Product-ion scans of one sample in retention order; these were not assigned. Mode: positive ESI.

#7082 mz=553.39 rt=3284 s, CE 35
313.20:100 314.27:13 319.08:12 481.32:5 506.97:3 533.31:2 541.68:2 457.29:2 497.18:2 538.30:2

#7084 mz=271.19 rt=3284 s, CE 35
271.39:100 242.09:64 253.16:62 248.17:48 205.83:29 185.12:25 147.29:23 155.35:16 168.18:15 136.14:11

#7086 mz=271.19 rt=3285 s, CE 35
241.93:100 271.41:85 214.34:26 203.32:20 206.05:17 229.58:16 204.15:14 193.20:11 135.09:9 228.37:8

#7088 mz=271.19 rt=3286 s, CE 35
271.26:100 242.01:41 229.16:37 135.04:24 169.01:23 209.55:23 230.12:21 203.95:19 221.21:18 177.84:13

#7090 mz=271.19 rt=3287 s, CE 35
242.14:100 135.11:88 206.03:73 204.05:63 168.01:54 229.87:54 229.17:51 249.54:48 252.68:48 271.30:47

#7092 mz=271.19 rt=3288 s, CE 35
242.03:100 271.31:69 204.17:62 207.11:16 244.07:5 83.39:4 185.01:4

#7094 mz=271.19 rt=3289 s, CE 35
271.25:100 242.04:59 204.14:19 135.31:14 226.94:12 206.33:11 224.70:9 253.35:8 231.18:6 213.19:5

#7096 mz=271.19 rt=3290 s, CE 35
271.18:100 243.07:39 242.02:30 244.08:23 205.98:18 135.10:12 194.68:11 241.01:11 204.13:10 207.10:9

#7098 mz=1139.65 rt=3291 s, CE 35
1081.55:100 1082.58:54 1121.65:35 1122.58:26 1079.61:7 1083.67:5 1010.53:4 1053.42:2 1119.54:2 1111.75:2

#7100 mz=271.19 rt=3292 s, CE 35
271.12:100 242.01:34 204.02:27 135.17:27 133.16:21 185.11:13 83.31:12 205.93:8 250.25:7 176.39:6

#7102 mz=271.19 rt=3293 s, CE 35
241.92:100 271.32:87 205.40:28 135.14:16 243.21:15 253.08:13 206.28:12 126.74:9 230.05:8 228.08:8

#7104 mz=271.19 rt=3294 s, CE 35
271.36:100 135.06:48 242.05:38 204.22:24 177.04:18 228.55:13 253.15:12 158.35:11 240.22:8 167.98:6

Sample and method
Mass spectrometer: LTQ-FT (Thermo Fisher Scientific)
Sample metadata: blank injection
Data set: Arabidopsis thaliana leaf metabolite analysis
